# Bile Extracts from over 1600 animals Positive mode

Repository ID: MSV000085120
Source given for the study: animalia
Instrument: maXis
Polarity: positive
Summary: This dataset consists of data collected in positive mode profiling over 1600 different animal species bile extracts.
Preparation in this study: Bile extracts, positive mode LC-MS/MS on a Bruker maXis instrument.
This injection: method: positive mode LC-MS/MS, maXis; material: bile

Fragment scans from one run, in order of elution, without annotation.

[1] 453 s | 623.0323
abundant (>30%): 623.0322 / 558.0203 / 540.0047 / 477.9901 / 475.9908. less abundant (5-30%): 559.0178 / 455.9929 / 415.9671 / 413.9807 / 393.9711 / 331.9498 / 291.9350 / 289.9363 / 287.9418.

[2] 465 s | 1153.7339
abundant (>30%): 520.5033 / 274.0934 / 264.2693. less abundant (5-30%): 844.6277 / 683.5616 / 682.5588 / 522.4919 / 521.5038 / 521.4486 / 502.4831 / 293.1111 / 292.1031 / 265.2706 / 256.2691.

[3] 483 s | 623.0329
abundant (>30%): 623.0294 / 540.0045. less abundant (5-30%): 558.0150 / 541.0132 / 477.9920 / 475.9968 / 475.9437 / 455.9905 / 415.9651 / 413.9763 / 393.9683 / 351.9559 / 331.9498 / 289.9497.

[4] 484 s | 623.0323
abundant (>30%): 623.0301 / 540.0064 / 477.9879 / 475.9900. less abundant (5-30%): 558.0167 / 540.9941 / 455.9856 / 415.9752 / 413.9770 / 393.9660 / 353.9523 / 351.9582 / 331.9496 / 289.9417.

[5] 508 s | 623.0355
abundant (>30%): 623.0327 / 558.0196 / 540.0026 / 477.9898. less abundant (5-30%): 541.0116 / 475.9924 / 457.9755 / 455.9938 / 415.9774 / 413.9726 / 413.9402 / 393.9696 / 351.9583 / 331.9514.

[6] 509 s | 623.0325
abundant (>30%): 623.0344 / 540.0057 / 477.9944 / 475.9955. less abundant (5-30%): 559.0287 / 558.0220 / 457.9874 / 455.9852 / 415.9709 / 413.9768 / 393.9664 / 331.9521 / 216.9124 / 200.9513.

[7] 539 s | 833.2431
abundant (>30%): 359.0247 / 355.0627 / 299.0632 / 239.0916 / 226.9506 / 167.0539. less abundant (5-30%): 373.0744 / 357.0534 / 356.0575 / 300.0608 / 285.0118 / 240.0939 / 225.0407 / 200.9480.

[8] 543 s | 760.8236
abundant (>30%): 226.9502 / 216.9232 / 184.0732. less abundant (5-30%): 430.9063 / 422.8825 / 420.8735 / 362.9210 / 352.8953 / 352.8372 / 227.9529 / 218.9127 / 200.9541 / 185.0732 / 158.9638.

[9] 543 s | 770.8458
abundant (>30%): 226.9506 / 158.9626. less abundant (5-30%): 434.8994 / 430.9112 / 406.8487 / 362.9312 / 362.8955 / 362.8423 / 294.8681 / 242.9372 / 227.9491 / 216.9190 / 200.9487 / 184.8887.

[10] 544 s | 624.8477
abundant (>30%): 622.0261. less abundant (5-30%): 623.0367 / 622.9716 / 621.8726 / 558.0186 / 540.0102 / 477.9877 / 475.9922 / 455.9943 / 393.9664 / 226.9534 / 218.9254 / 216.9221 / 158.9594.

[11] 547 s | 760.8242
abundant (>30%): 226.9489 / 216.9208 / 184.0717. less abundant (5-30%): 626.4962 / 625.4638 / 420.8648 / 362.9120 / 352.8970 / 343.2248 / 336.9303 / 294.9409 / 218.9192 / 200.9552 / 158.9624.

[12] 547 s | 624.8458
abundant (>30%): 622.0286. less abundant (5-30%): 623.0156 / 621.9213 / 558.0163 / 540.0052 / 477.9784 / 393.9675 / 343.2230 / 226.9525 / 216.9223 / 158.9666. low abundance (<5%): 621.8431 / 475.9797 / 351.9602.

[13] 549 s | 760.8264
abundant (>30%): 226.9512 / 216.9147 / 184.0734. less abundant (5-30%): 626.4492 / 420.8811 / 362.9214 / 354.8949 / 352.8909 / 352.8048 / 336.9344 / 294.9401 / 218.9213 / 200.9513 / 158.9660.

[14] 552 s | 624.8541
abundant (>30%): 622.0288. less abundant (5-30%): 623.0270 / 558.0140 / 540.0112 / 477.9933 / 455.9901 / 343.2131 / 327.2236 / 226.9534 / 216.9212 / 158.9660. low abundance (<5%): 476.0020 / 457.9883 / 218.9234.

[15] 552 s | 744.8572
abundant (>30%): 200.9519. less abundant (5-30%): 404.9068 / 336.9225 / 276.8665 / 270.9778 / 226.9514 / 218.9203 / 216.9131 / 158.9636. low abundance (<5%): 741.4506 / 625.4714 / 450.8896 / 280.9924 / 226.7773.

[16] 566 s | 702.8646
abundant (>30%): 226.9496 / 158.9649. less abundant (5-30%): 569.3666 / 362.9264 / 294.9366 / 227.9505 / 216.9299 / 200.9556 / 184.0715 / 135.0062. low abundance (<5%): 430.9050 / 218.8890 / 217.1994 / 175.0257.

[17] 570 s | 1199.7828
abundant (>30%): 1199.7843 / 226.9465. less abundant (5-30%): 1030.0690 / 582.8825 / 558.8655 / 530.8649 / 430.9132 / 422.8907 / 420.8815 / 364.8923 / 352.8858 / 336.9347 / 158.9571 / 135.0009.

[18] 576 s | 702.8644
abundant (>30%): 226.9514. less abundant (5-30%): 362.9234 / 294.9424 / 200.9497 / 158.9612. low abundance (<5%): 646.3690 / 500.8953 / 430.9099 / 244.9913 / 227.9599 / 218.9306 / 216.9299 / 184.0722.

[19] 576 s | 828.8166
abundant (>30%): 420.8814 / 226.9493 / 216.9229. less abundant (5-30%): 430.9249 / 422.8809 / 362.9360 / 356.0462 / 354.8998 / 352.8974 / 336.9267 / 270.9770 / 218.9205 / 200.9496 / 158.9548.

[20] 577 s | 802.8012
abundant (>30%): 226.9511 / 200.9522. less abundant (5-30%): 498.8968 / 430.9261 / 362.9119 / 336.9307 / 326.9034 / 294.9380 / 270.9793 / 270.9326 / 259.9336 / 216.9227 / 158.9587 / 134.9974.

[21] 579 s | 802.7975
abundant (>30%): 226.9493. less abundant (5-30%): 430.9098 / 394.8784 / 362.9229 / 336.8956 / 326.8925 / 294.9174 / 270.9662 / 218.9182 / 216.9262 / 200.9527 / 190.9244 / 158.9612 / 134.9980.

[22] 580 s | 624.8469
abundant (>30%): 622.0242 / 226.9496 / 216.9211. less abundant (5-30%): 623.0262 / 621.9333 / 557.9876 / 539.9969 / 477.9883 / 413.9816 / 227.9506 / 218.9154 / 200.9475 / 176.0657 / 158.9634.

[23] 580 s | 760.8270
abundant (>30%): 226.9486 / 216.9215. less abundant (5-30%): 362.9324 / 354.8830 / 352.9046 / 352.8777 / 226.9134 / 218.9174 / 200.9505 / 184.0705 / 158.9637. low abundance (<5%): 420.8926 / 176.0717 / 134.9944.

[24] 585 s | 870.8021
abundant (>30%): 226.9510. less abundant (5-30%): 430.9089 / 394.8762 / 362.9261 / 362.8343 / 352.8922 / 336.9314 / 326.8943 / 294.8726 / 270.9686 / 256.9559 / 216.9208 / 200.9523 / 158.9605.

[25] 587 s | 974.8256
abundant (>30%): 430.9153 / 362.9259 / 226.9519. less abundant (5-30%): 566.8815 / 498.9075 / 498.8760 / 431.8888 / 410.8606 / 362.8467 / 294.9371 / 270.9828 / 216.9198 / 200.9585 / 158.9577.

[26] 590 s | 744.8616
abundant (>30%): 270.9781 / 200.9507. less abundant (5-30%): 685.4232 / 404.9149 / 404.8895 / 336.9158 / 226.9518 / 226.9244 / 218.9194 / 216.9225 / 175.9487 / 159.9626 / 158.9615 / 135.0016.

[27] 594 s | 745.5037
abundant (>30%): 226.9550 / 200.9506. less abundant (5-30%): 685.4216 / 336.9332 / 336.8978 / 270.9766 / 270.9504 / 218.9146 / 216.9372 / 216.9165 / 201.9524 / 200.8933 / 158.9647 / 135.0032.

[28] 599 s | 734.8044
abundant (>30%): 226.9481. less abundant (5-30%): 362.9188 / 326.9430 / 326.9130 / 294.9340 / 270.9789 / 226.8949 / 216.9185 / 201.9526 / 200.9506 / 184.0768 / 158.9653 / 135.0044 / 104.1090.

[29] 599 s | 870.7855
abundant (>30%): 226.9483 / 200.9547. less abundant (5-30%): 472.9025 / 404.9156 / 362.9236 / 362.8829 / 336.9325 / 336.9077 / 326.8895 / 294.9337 / 270.9806 / 227.9595 / 216.9192 / 158.9627.

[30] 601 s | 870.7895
abundant (>30%): 226.9501. less abundant (5-30%): 530.8492 / 472.8438 / 430.9202 / 420.8674 / 394.8837 / 362.9227 / 310.9287 / 294.9382 / 270.9761 / 216.9245 / 200.9489 / 190.9774 / 158.9580.

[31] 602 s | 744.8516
abundant (>30%): 270.9746 / 200.9506. less abundant (5-30%): 472.8947 / 421.2450 / 404.9185 / 336.9232 / 294.9380 / 272.9777 / 268.9320 / 226.9490 / 216.9185 / 163.1518 / 158.9639 / 135.0039.

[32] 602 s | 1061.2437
abundant (>30%): 1059.2460 / 362.9345 / 226.9507 / 158.9622. less abundant (5-30%): 582.8804 / 518.9773 / 430.9219 / 373.0843 / 294.9408 / 269.9811 / 243.9312 / 227.9542 / 216.9229 / 135.0054.

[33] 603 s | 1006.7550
abundant (>30%): 362.9305 / 226.9493. less abundant (5-30%): 1005.2451 / 1004.2205 / 462.8641 / 430.9036 / 430.8687 / 420.8717 / 394.8723 / 326.8905 / 294.9431 / 227.9575 / 200.9516 / 158.9595.

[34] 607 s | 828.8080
abundant (>30%): 226.9513 / 216.9214. less abundant (5-30%): 825.5107 / 488.8659 / 430.9219 / 420.8794 / 362.9184 / 352.8945 / 294.9425 / 270.9760 / 218.9218 / 158.9595. low abundance (<5%): 354.9053 / 197.1235.

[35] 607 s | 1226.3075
abundant (>30%): 1226.3239 / 226.9531. less abundant (5-30%): 678.9016 / 566.8703 / 430.9192 / 429.0453 / 420.8941 / 371.0841 / 362.9274 / 355.0543 / 299.0564 / 294.9300 / 216.9230 / 158.9673.

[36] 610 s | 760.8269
abundant (>30%): 226.9534 / 216.9255. less abundant (5-30%): 422.8838 / 420.8978 / 362.9290 / 352.8976 / 218.9159 / 218.8869 / 200.9529 / 184.0732 / 158.9661. low abundance (<5%): 354.8903 / 294.9396 / 284.9174.

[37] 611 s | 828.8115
abundant (>30%): 226.9509 / 216.9218. less abundant (5-30%): 825.5336 / 488.8794 / 422.8817 / 420.8895 / 362.9232 / 352.8969 / 294.9377 / 294.9118 / 284.9073 / 227.9532 / 218.9199 / 200.9556.

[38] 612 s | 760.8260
abundant (>30%): 226.9496 / 216.9215. less abundant (5-30%): 430.9071 / 420.8840 / 362.9260 / 354.8948 / 352.8985 / 294.9447 / 284.9155 / 218.9125 / 216.8783 / 200.9551 / 184.0697 / 158.9642.

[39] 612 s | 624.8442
abundant (>30%): 622.0265 / 226.9510 / 216.9221 / 158.9621. less abundant (5-30%): 623.0449 / 621.9409 / 558.0271 / 540.0057 / 477.9900 / 455.9754 / 393.9765 / 352.8917 / 218.9198 / 200.9480.

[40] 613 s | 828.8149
abundant (>30%): 352.8937 / 226.9516 / 216.9211. less abundant (5-30%): 825.5061 / 430.9213 / 420.8853 / 362.9303 / 354.8976 / 310.9316 / 294.9452 / 227.9536 / 218.9096 / 200.9563 / 158.9622.

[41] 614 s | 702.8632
abundant (>30%): 226.9515 / 158.9615. less abundant (5-30%): 362.9256 / 294.9243 / 227.9501. low abundance (<5%): 430.9095 / 216.9204.

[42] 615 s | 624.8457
abundant (>30%): 622.0267 / 226.9502 / 216.9217 / 158.9638. less abundant (5-30%): 623.0339 / 621.9291 / 621.8536 / 540.0110 / 539.9844 / 477.9937 / 311.2851 / 218.9189 / 200.9496. low abundance (<5%): 284.9023.

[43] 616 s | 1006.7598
abundant (>30%): 362.9355 / 226.9484. less abundant (5-30%): 1005.2415 / 1004.2476 / 462.8528 / 430.9124 / 400.9791 / 362.9037 / 336.9383 / 270.9705 / 216.9209 / 200.9518 / 158.9528 / 132.9900.

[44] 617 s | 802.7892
abundant (>30%): 226.9496 / 200.9540 / 158.9625. less abundant (5-30%): 430.9269 / 430.8928 / 394.8857 / 362.9260 / 352.8950 / 336.9178 / 294.9439 / 270.9780 / 216.9373 / 216.9108 / 135.0029.

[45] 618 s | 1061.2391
abundant (>30%): 226.9507 / 158.9624. less abundant (5-30%): 1061.2283 / 1059.2334 / 515.8859 / 498.8758 / 430.9219 / 420.9015 / 420.8678 / 392.8714 / 379.9120 / 362.9119 / 352.8923 / 216.9246.

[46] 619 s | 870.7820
abundant (>30%): 226.9500. less abundant (5-30%): 430.9147 / 394.8884 / 362.9208 / 362.8786 / 336.9145 / 294.9330 / 270.9709 / 269.9938 / 260.9171 / 242.9493 / 216.9184 / 200.9522 / 158.9593.

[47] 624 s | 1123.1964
abundant (>30%): 226.9499. less abundant (5-30%): 1123.1987 / 1121.2048 / 566.8881 / 498.8968 / 472.8997 / 430.9256 / 420.8533 / 362.9362 / 294.9382 / 216.9268 / 200.9587 / 158.9543 / 135.0032.

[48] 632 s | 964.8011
abundant (>30%): 420.8852 / 362.9160 / 352.8943 / 226.9518. less abundant (5-30%): 556.8624 / 498.8985 / 488.8467 / 420.8379 / 354.8901 / 294.9393 / 270.9749 / 218.9199 / 216.9167 / 158.9648.

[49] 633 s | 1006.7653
abundant (>30%): 430.9080 / 226.9502. less abundant (5-30%): 566.8866 / 420.8918 / 394.8749 / 362.9232 / 352.8904 / 336.9195 / 294.9352 / 270.9833 / 270.9598 / 243.9346 / 200.9446 / 200.9224.

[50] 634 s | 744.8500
abundant (>30%): 200.9517. less abundant (5-30%): 678.6089 / 472.9028 / 404.9131 / 336.9275 / 336.8871 / 270.9729 / 268.9424 / 226.9561 / 218.9195 / 158.9680 / 135.0000. low abundance (<5%): 242.9878 / 216.9160.

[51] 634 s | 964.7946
abundant (>30%): 362.9245 / 226.9482. less abundant (5-30%): 490.8889 / 488.8639 / 430.9135 / 422.8820 / 421.8875 / 420.8943 / 420.8581 / 352.9008 / 270.9795 / 216.9235 / 200.9550 / 158.9558.

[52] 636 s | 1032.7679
abundant (>30%): 226.9494. less abundant (5-30%): 634.8633 / 488.8600 / 430.9012 / 422.8887 / 420.8804 / 420.8469 / 362.9261 / 354.8927 / 352.8940 / 294.9399 / 227.9583 / 216.9229 / 158.9606.

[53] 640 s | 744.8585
abundant (>30%): 270.9749 / 226.9524 / 200.9536. less abundant (5-30%): 472.8984 / 404.9088 / 362.9118 / 336.9244 / 226.9098 / 218.9170 / 135.0027. low abundance (<5%): 338.9449 / 226.8849 / 216.9032 / 204.0680.

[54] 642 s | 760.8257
abundant (>30%): 226.9516 / 216.9230. less abundant (5-30%): 430.9115 / 422.8659 / 420.8723 / 352.8953 / 294.9482 / 284.8995 / 270.9823 / 218.9205 / 200.9487 / 176.0728 / 158.9669. low abundance (<5%): 422.8976.

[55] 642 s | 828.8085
abundant (>30%): 226.9520 / 216.9206. less abundant (5-30%): 430.9169 / 422.8707 / 420.8863 / 362.9120 / 354.9017 / 352.9070 / 336.9166 / 284.9174 / 227.9575 / 218.9197 / 200.9475 / 158.9620.

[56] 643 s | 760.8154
abundant (>30%): 226.9513 / 216.9189. less abundant (5-30%): 420.8783 / 362.9076 / 354.8977 / 352.8995 / 227.9514 / 200.9493 / 200.9212 / 158.9606. low abundance (<5%): 294.9347 / 218.9114 / 184.0706 / 158.9295.

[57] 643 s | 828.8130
abundant (>30%): 226.9499 / 216.9211. less abundant (5-30%): 488.8753 / 430.9075 / 420.8725 / 362.9241 / 354.8894 / 352.8917 / 294.9391 / 270.9807 / 227.9451 / 218.9173 / 200.9500 / 158.9632.

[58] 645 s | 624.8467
abundant (>30%): 622.0209 / 226.9494 / 216.9197. less abundant (5-30%): 623.0197 / 621.9377 / 621.8760 / 558.0222 / 539.9970 / 477.9841 / 475.9932 / 351.9622 / 226.9125 / 200.9522 / 158.9626.

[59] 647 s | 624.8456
abundant (>30%): 622.0292 / 226.9487. less abundant (5-30%): 623.0412 / 623.0068 / 621.9581 / 558.0054 / 539.9974 / 477.9781 / 455.9813 / 352.8983 / 286.9987 / 216.9207 / 200.9534 / 158.9642.

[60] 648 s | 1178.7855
abundant (>30%): 634.8871 / 498.9093 / 430.9154 / 362.9166 / 226.9512. less abundant (5-30%): 838.8057 / 770.8531 / 702.8588 / 566.8829 / 566.8395 / 352.9083 / 294.9369 / 228.9604 / 158.9629.

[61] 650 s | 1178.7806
abundant (>30%): 702.8649 / 634.8768 / 566.8882 / 498.9036 / 430.9096 / 362.9276 / 226.9490. less abundant (5-30%): 838.8072 / 772.8639 / 770.9057 / 770.8232 / 498.8519 / 362.8755 / 294.9399.

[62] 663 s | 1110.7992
abundant (>30%): 566.8746 / 498.9052 / 430.9105 / 362.9260 / 226.9530. less abundant (5-30%): 770.8328 / 702.8851 / 702.8381 / 634.8791 / 634.8282 / 336.9349 / 298.0313 / 294.9350 / 158.9594.

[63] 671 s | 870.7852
abundant (>30%): 226.9485. less abundant (5-30%): 430.9066 / 362.9254 / 294.9421 / 226.8932 / 158.9532. low abundance (<5%): 498.8661 / 463.2182 / 392.8925 / 336.9274 / 294.8998 / 270.9904 / 260.9115 / 135.0022.

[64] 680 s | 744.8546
abundant (>30%): 270.9729 / 226.9460 / 200.9514. less abundant (5-30%): 472.8775 / 406.9347 / 362.9117 / 336.9165 / 270.9223 / 270.0015 / 268.9484 / 158.9669 / 147.1146 / 135.0002 / 134.0188.

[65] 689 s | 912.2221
abundant (>30%): 912.2180 / 226.9504. less abundant (5-30%): 432.9286 / 359.0292 / 355.0747 / 355.0434 / 299.0600 / 243.9412 / 239.0968 / 228.9529 / 227.9616 / 226.9097 / 158.9626 / 158.9382.

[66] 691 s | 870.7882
abundant (>30%): 226.9498. less abundant (5-30%): 566.9176 / 461.1849 / 430.9196 / 362.9221 / 336.9362 / 294.9371 / 256.9619 / 200.9552 / 158.9638. low abundance (<5%): 446.9194 / 430.8212 / 377.8459 / 216.9215.

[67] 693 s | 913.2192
abundant (>30%): 913.2259 / 911.2108 / 226.9534. less abundant (5-30%): 911.0865 / 644.5616 / 429.1003 / 357.0683 / 356.0701 / 336.9317 / 294.9388 / 270.9684 / 241.0845 / 200.9557 / 158.9622.

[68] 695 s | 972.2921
abundant (>30%): 430.9145 / 362.9271 / 226.9524. less abundant (5-30%): 634.8726 / 498.8845 / 363.9312 / 294.9368 / 158.9611. low abundance (<5%): 770.8349 / 566.8905 / 431.8957 / 379.9282 / 292.9480 / 227.9495.

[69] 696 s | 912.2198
abundant (>30%): 912.2162 / 226.9461. less abundant (5-30%): 430.9020 / 429.0683 / 362.9119 / 359.0238 / 357.0583 / 355.0664 / 299.0568 / 270.9761 / 239.0877 / 225.0498 / 200.9522 / 158.9613.

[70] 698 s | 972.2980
abundant (>30%): 430.9152 / 362.9266 / 226.9528. less abundant (5-30%): 566.8916 / 498.9084 / 430.8627 / 294.9385 / 158.9620. low abundance (<5%): 702.8692 / 702.8239 / 634.8563 / 566.8445 / 431.9280 / 362.8679.

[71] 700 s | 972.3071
abundant (>30%): 430.9123 / 362.9254 / 226.9527. less abundant (5-30%): 566.8929 / 566.8670 / 498.9015 / 294.9399 / 158.9612. low abundance (<5%): 702.8651 / 634.8975 / 634.8589 / 298.9993 / 227.9588 / 114.8430.

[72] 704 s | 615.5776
abundant (>30%): 615.5789. less abundant (5-30%): 364.2077 / 299.0827 / 272.9795 / 226.9507 / 158.9615 / 134.0273.

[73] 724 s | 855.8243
abundant (>30%): 226.9515. less abundant (5-30%): 447.9030 / 430.8741 / 379.9048 / 362.9295 / 362.9055 / 313.9327 / 312.0450 / 294.9380 / 243.9456 / 226.8970 / 216.9176 / 158.9639 / 134.9961.

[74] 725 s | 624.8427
abundant (>30%): 622.0237 / 226.9481. less abundant (5-30%): 623.0168 / 558.0270 / 540.0114 / 539.9701 / 477.9872 / 455.9822 / 415.9712 / 413.9769 / 218.9170 / 216.9187 / 200.9486 / 158.9666.

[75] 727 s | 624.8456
abundant (>30%): 622.0267 / 226.9478 / 216.9190. less abundant (5-30%): 623.0306 / 621.9212 / 558.0125 / 539.9984 / 539.9371 / 331.9533 / 320.9300 / 294.9336 / 218.9111 / 200.9513 / 158.9598.

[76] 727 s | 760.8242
abundant (>30%): 226.9483. less abundant (5-30%): 420.8788 / 362.9252 / 362.8914 / 352.8936 / 294.9294 / 227.9551 / 218.9142 / 216.9212 / 200.9485 / 184.0611 / 158.9622 / 134.9929. low abundance (<5%): 200.9225.

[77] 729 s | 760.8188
abundant (>30%): 226.9515 / 216.9233 / 200.9528 / 184.0718. less abundant (5-30%): 430.9154 / 420.8753 / 362.9036 / 352.8922 / 336.9231 / 294.9172 / 218.9197 / 216.8840 / 185.0800 / 158.9653.

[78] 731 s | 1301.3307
abundant (>30%): 1301.3154 / 1299.3353 / 226.9526. less abundant (5-30%): 1299.2596 / 824.4905 / 702.8593 / 692.8430 / 556.8751 / 544.2787 / 430.9223 / 362.9208 / 294.9346 / 200.9552 / 158.9642.

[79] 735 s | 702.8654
abundant (>30%): 226.9507. less abundant (5-30%): 362.9260 / 158.9636. low abundance (<5%): 430.9122 / 294.9298 / 227.9526 / 184.0719.

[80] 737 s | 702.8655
abundant (>30%): 226.9500. less abundant (5-30%): 430.9098 / 362.9286 / 158.9627. low abundance (<5%): 294.9396 / 184.0755.

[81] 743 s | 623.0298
abundant (>30%): 623.0292 / 558.0095 / 540.0065 / 477.9875 / 393.9675. less abundant (5-30%): 541.0068 / 475.9980 / 455.9878 / 415.9665 / 413.9693 / 351.9587 / 331.9487 / 290.9307 / 289.9404.

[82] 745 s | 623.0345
abundant (>30%): 623.0299 / 540.0045 / 477.9878. less abundant (5-30%): 558.0214 / 541.0165 / 475.9971 / 455.9857 / 415.9696 / 413.9787 / 393.9710 / 351.9587 / 331.9511 / 291.9357 / 287.9481.

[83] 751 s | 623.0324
abundant (>30%): 623.0318 / 558.0185 / 540.0044 / 477.9847. less abundant (5-30%): 541.0130 / 475.9943 / 455.9818 / 415.9685 / 413.9772 / 393.9713 / 351.9538 / 331.9583 / 287.9458 / 247.9374.

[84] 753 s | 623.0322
abundant (>30%): 623.0339 / 558.0139 / 540.0050 / 477.9886. less abundant (5-30%): 541.0043 / 475.9942 / 457.9814 / 455.9883 / 415.9733 / 413.9775 / 393.9630 / 351.9579 / 331.9495 / 289.9353.

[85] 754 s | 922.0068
abundant (>30%): 922.0172. less abundant (5-30%): 789.9794 / 622.0097 / 302.1479 / 301.1403 / 282.8875. low abundance (<5%): 565.0330 / 521.1125 / 370.8626 / 304.8378 / 226.9555.

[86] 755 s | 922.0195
abundant (>30%): 922.0123. less abundant (5-30%): 751.5204 / 622.0291 / 586.3823 / 350.9333 / 327.8711 / 322.9089 / 301.1366 / 256.9637 / 182.2030 / 176.9785.

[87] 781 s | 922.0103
abundant (>30%): 922.0151. less abundant (5-30%): 622.0399. low abundance (<5%): 671.9865 / 301.1458.

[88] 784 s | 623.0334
abundant (>30%): 623.0322 / 558.0191 / 540.0067 / 477.9891. less abundant (5-30%): 541.0086 / 475.9905 / 457.9819 / 455.9884 / 415.9727 / 413.9753 / 393.9697 / 353.9546 / 351.9561 / 331.9556.

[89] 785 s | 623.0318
abundant (>30%): 623.0326 / 558.0151 / 540.0059 / 477.9901. less abundant (5-30%): 541.0095 / 475.9949 / 457.9822 / 455.9872 / 415.9732 / 413.9736 / 393.9654 / 351.9590 / 331.9530 / 289.9430.

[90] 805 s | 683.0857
abundant (>30%): 622.0300. less abundant (5-30%): 624.0345 / 623.0203 / 621.8992 / 621.8691 / 539.9921 / 477.9980 / 191.1078. low abundance (<5%): 622.8880 / 540.9603.

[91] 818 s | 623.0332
abundant (>30%): 623.0308 / 558.0155 / 540.0045 / 477.9891. less abundant (5-30%): 541.0127 / 475.9918 / 457.9834 / 455.9863 / 415.9725 / 413.9775 / 393.9706 / 351.9587 / 331.9533 / 289.9440.

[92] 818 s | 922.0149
abundant (>30%): 922.0160. low abundance (<5%): 790.9714 / 789.9947.
